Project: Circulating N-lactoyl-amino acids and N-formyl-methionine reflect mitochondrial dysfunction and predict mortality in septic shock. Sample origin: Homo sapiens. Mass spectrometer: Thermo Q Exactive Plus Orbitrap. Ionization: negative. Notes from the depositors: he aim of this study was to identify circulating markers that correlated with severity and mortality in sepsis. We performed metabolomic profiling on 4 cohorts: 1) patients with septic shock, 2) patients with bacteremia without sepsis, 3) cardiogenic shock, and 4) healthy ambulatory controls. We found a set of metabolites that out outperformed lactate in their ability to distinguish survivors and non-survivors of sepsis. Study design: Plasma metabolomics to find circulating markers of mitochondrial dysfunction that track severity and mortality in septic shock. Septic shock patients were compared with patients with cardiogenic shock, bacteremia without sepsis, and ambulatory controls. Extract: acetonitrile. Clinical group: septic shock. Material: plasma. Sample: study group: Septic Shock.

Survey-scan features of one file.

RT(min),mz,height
4.55,176.056,7.0e5
4.55,230.047,4.6e5
4.55,924.898,2.8e5
4.55,157.050,2.4e5
4.55,155.028,2.3e5
4.55,188.036,2.0e5
4.55,250.076,2.0e5
4.55,193.035,1.6e5
4.55,187.109,1.4e5
4.55,185.013,1.3e5
4.55,467.156,1.1e5
4.55,215.104,1.1e5
4.55,380.137,1.0e5
4.55,285.062,9.8e4
4.57,367.136,9.3e5
4.57,279.089,8.0e5
4.57,113.061,7.8e5
4.57,77.021,7.7e5
4.57,146.046,7.5e5
4.57,159.011,6.9e5
4.57,365.120,6.4e5
4.57,239.093,5.6e5
4.57,383.167,4.1e5
4.57,203.037,3.8e5
4.57,173.026,3.4e5
4.57,363.123,2.2e5
4.57,382.154,2.1e5
4.57,278.093,2.0e5
4.57,120.996,1.9e5
4.57,192.034,1.6e5
4.57,296.099,1.5e5
4.57,184.061,1.4e5
4.57,326.073,1.2e5
4.57,155.046,1.1e5
4.57,202.040,1.0e5
4.57,214.117,1.0e5
4.57,282.119,8.4e4
4.57,179.021,7.4e4
4.57,330.122,7.3e4
4.57,247.063,6.4e4
